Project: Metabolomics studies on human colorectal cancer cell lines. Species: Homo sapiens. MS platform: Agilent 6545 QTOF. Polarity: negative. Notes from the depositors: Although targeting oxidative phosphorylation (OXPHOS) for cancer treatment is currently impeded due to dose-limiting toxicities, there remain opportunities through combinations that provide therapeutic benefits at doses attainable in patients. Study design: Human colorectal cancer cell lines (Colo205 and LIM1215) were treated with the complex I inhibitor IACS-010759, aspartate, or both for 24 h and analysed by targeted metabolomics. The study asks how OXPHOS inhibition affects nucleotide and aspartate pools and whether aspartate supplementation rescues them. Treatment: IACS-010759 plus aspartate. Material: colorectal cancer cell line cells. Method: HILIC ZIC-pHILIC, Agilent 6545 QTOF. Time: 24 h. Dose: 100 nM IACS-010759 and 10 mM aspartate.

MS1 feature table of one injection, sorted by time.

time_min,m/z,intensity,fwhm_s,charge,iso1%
28.70,208.934,9.2e3,3,-,-
28.70,238.995,8.8e3,5,-,-
28.70,223.188,8.6e3,5,-,-
28.70,93.035,8.6e3,4,-,-
28.70,361.999,8.4e3,3,-,-
28.70,411.111,8.1e3,10,-,-
28.70,267.179,7.4e3,5,-,-
28.70,441.124,7.0e3,4,1,34
28.70,176.912,7.0e3,3,-,-
28.70,293.196,6.8e3,8,-,-
28.70,192.911,6.8e3,5,-,-
28.70,286.911,6.3e3,5,-,-
28.70,131.006,5.5e3,6,-,-
28.70,188.997,5.4e3,4,-,-
28.70,240.178,5.1e3,7,-,-
28.70,93.047,4.8e3,3,-,-
28.70,362.022,4.7e3,3,-,-
28.70,61.989,4.6e3,5,-,-
28.70,199.005,4.4e3,7,-,-
28.70,350.881,4.3e3,5,-,-
28.70,99.926,4.2e3,9,-,-
28.70,208.951,4.2e3,3,-,-
28.70,139.999,4.1e3,2,-,-
28.70,200.986,4.1e3,3,-,-
28.70,210.930,3.9e3,3,-,-
28.70,156.996,3.8e3,3,-,-
28.70,178.994,3.6e3,7,-,-
28.70,426.080,3.5e3,5,-,-
28.70,322.976,3.4e3,3,-,-
28.70,334.544,3.2e3,4,-,-
28.70,159.892,2.9e3,4,-,-
28.70,192.927,2.8e3,3,-,-
28.70,61.999,2.4e3,5,-,-
28.71,231.004,1.0e4,5,-,-
28.71,338.969,1.0e4,5,-,-
28.71,388.890,9.5e3,4,-,-
28.71,196.904,8.9e3,9,-,-
28.71,288.994,8.1e3,4,-,-
28.71,388.968,7.1e3,5,-,-
28.71,466.868,6.6e3,5,-,-
28.71,294.982,5.4e3,4,-,-
28.71,181.006,5.2e3,5,-,-
28.71,199.007,5.2e3,3,-,-
28.71,268.162,5.0e3,5,-,-
28.71,338.992,4.9e3,5,-,-
28.71,244.985,4.5e3,7,-,-
28.71,228.989,3.9e3,3,-,-
28.71,172.007,3.5e3,5,-,-
28.71,92.996,3.5e3,6,-,-
28.71,288.907,3.4e3,5,-,-
28.71,344.999,3.2e3,8,-,-
28.71,438.965,3.2e3,6,-,-
28.71,454.832,2.7e3,5,-,-
28.72,259.920,9.3e3,5,-,-
28.72,499.866,8.6e3,5,-,-
28.72,551.821,7.1e3,4,-,-
28.72,594.774,6.5e3,4,-,-
28.72,491.854,6.2e3,4,-,-
28.72,281.002,5.5e3,7,-,-
28.72,339.919,4.8e3,5,-,-
28.72,388.912,4.2e3,6,-,-
28.72,376.855,3.1e3,6,-,-
28.72,418.872,2.8e3,3,-,-
28.73,490.801,1.0e4,4,1,37
28.73,648.816,9.9e3,5,1,45
28.73,614.837,9.7e3,5,1,44
28.73,95.992,9.4e3,7,-,-
28.73,681.792,9.3e3,3,-,-
28.73,655.796,9.2e3,4,-,-
28.73,77.970,9.1e3,5,-,-
28.73,560.805,9.0e3,4,1,49
28.73,760.766,9.0e3,3,1,67
28.73,78.968,8.2e3,5,-,-
28.73,606.855,8.1e3,4,1,41
28.73,770.794,8.1e3,4,1,52
28.73,856.754,7.7e3,3,1,82
28.73,718.810,7.6e3,4,1,55
28.73,796.788,7.3e3,3,1,52
28.73,744.802,7.1e3,5,1,49
28.73,455.857,7.0e3,4,-,-
28.73,637.786,6.9e3,4,-,-
28.73,257.942,6.7e3,5,-,-
28.73,543.848,6.5e3,5,-,-
28.73,881.752,6.4e3,3,-,-
28.73,432.885,6.2e3,4,-,-
28.73,734.772,6.1e3,4,1,58
28.73,874.763,5.7e3,3,1,61
28.73,759.770,5.7e3,3,-,-
28.73,318.907,5.7e3,4,-,-
28.73,516.854,5.6e3,4,-,-
28.73,960.729,5.5e3,3,1,70
28.73,691.818,5.4e3,4,-,-
28.73,587.853,5.3e3,5,-,-
28.73,260.920,5.3e3,7,-,-
28.73,855.756,5.1e3,3,-,-
28.73,78.978,5.0e3,8,-,-
28.73,751.786,4.9e3,3,-,-
28.73,830.764,4.8e3,3,1,64
28.73,613.839,4.7e3,3,-,-
28.73,612.789,4.7e3,3,-,-
28.73,559.808,4.7e3,3,-,-
28.73,77.981,4.7e3,5,-,-
28.73,576.821,4.6e3,3,-,-
28.73,698.802,4.6e3,3,-,-
28.73,259.939,4.5e3,5,-,-
28.73,795.787,4.5e3,3,-,-
28.73,516.797,4.4e3,3,-,-
28.73,838.746,4.3e3,3,-,-
28.73,762.790,4.3e3,3,-,-
28.73,630.801,3.9e3,4,-,-
28.73,769.794,3.8e3,3,-,-
28.73,438.878,3.7e3,5,-,-
28.73,848.770,3.5e3,3,-,-
28.73,276.931,3.5e3,6,-,-
28.73,509.871,3.5e3,5,-,-
28.73,647.818,3.4e3,4,-,-
28.73,362.894,3.4e3,4,-,-
28.73,810.843,3.1e3,6,-,-
28.73,864.740,3.1e3,3,-,-
28.73,379.930,3.1e3,44,-,-
28.73,550.766,3.0e3,3,-,-
28.73,276.879,2.8e3,4,-,-
28.73,317.890,2.7e3,3,-,-
28.73,710.821,2.2e3,4,-,-
28.74,804.772,1.0e4,4,1,65
28.74,882.749,9.4e3,4,1,59
28.74,233.942,9.1e3,7,-,-
28.74,726.795,9.0e3,5,1,53
28.74,312.903,8.9e3,5,-,-
28.74,803.775,7.7e3,4,-,-
28.74,197.957,7.1e3,14,-,-
28.74,604.811,7.1e3,4,1,51
28.74,380.926,6.3e3,9,-,-
28.74,379.907,5.3e3,7,-,-
28.74,725.798,5.2e3,4,-,-
28.74,665.827,4.9e3,5,-,-
28.74,684.821,4.8e3,3,-,-
28.74,483.880,4.7e3,5,-,-
28.74,561.857,4.6e3,5,-,-
28.74,603.816,4.3e3,3,-,-
28.74,717.809,4.3e3,3,-,-
28.74,214.931,4.0e3,7,-,-
28.74,620.826,4.0e3,4,-,-
28.74,743.799,3.9e3,4,-,-
28.74,908.745,3.8e3,3,-,-
28.74,822.778,3.8e3,3,-,-
28.74,448.846,3.6e3,3,-,-
28.74,786.763,3.2e3,3,-,-
28.74,900.759,3.1e3,3,-,-
28.74,986.721,3.1e3,3,-,-
28.74,985.722,3.1e3,5,-,-
28.74,829.767,2.9e3,4,-,-
28.74,907.748,2.9e3,3,-,-
28.74,708.782,2.8e3,3,-,-
28.74,802.777,2.8e3,3,-,-
28.76,100.934,9.1e3,5,-,-
28.76,234.940,8.5e3,5,-,-
28.76,178.910,7.7e3,5,-,-
28.76,214.914,7.1e3,5,-,-
28.76,115.934,6.6e3,7,-,-
28.76,132.923,6.5e3,5,-,-
28.76,311.921,5.1e3,5,-,-
28.76,301.930,4.4e3,8,-,-
28.76,100.946,4.2e3,6,-,-
28.76,210.900,4.1e3,5,-,-
28.76,604.839,3.9e3,5,-,-
28.76,288.877,3.9e3,4,-,-
28.76,197.975,3.9e3,13,-,-
28.76,178.926,3.5e3,5,-,-
28.76,248.080,3.4e3,7,-,-
28.77,302.927,6.9e3,11,-,-
28.77,241.964,5.2e3,16,-,-
28.77,302.948,4.0e3,16,-,-
28.77,132.938,3.6e3,7,-,-
28.77,414.124,3.1e3,4,-,-
28.77,238.127,2.9e3,61,-,-
28.78,242.961,1.0e4,27,-,-
28.78,251.030,7.0e3,22,-,-
28.78,86.012,2.5e3,21,-,-
28.79,242.979,4.9e3,15,-,-
28.79,343.057,3.1e3,63,-,-
28.80,1047.903,7.0e3,9,-,-
28.80,128.035,2.0e3,4,-,-
28.81,137.954,5.6e3,22,-,-
28.81,306.097,2.6e3,9,-,-
28.81,534.835,2.2e3,5,-,-
28.82,541.473,3.8e3,16,-,-
28.84,137.940,9.9e3,22,-,-
28.84,248.077,3.1e3,5,-,-
28.84,541.499,2.3e3,5,-,-
28.84,189.048,2.2e3,5,-,-
28.85,166.054,4.6e3,214,-,-
28.85,312.191,2.5e3,10,-,-
28.86,79.969,2.2e3,17,-,-
28.86,88.988,2.2e3,6,-,-
28.86,326.052,2.1e3,17,-,-
28.87,111.938,2.2e3,7,-,-
28.88,254.023,2.7e3,15,-,-
28.88,239.158,2.6e3,64,-,-
28.88,260.920,2.4e3,24,-,-
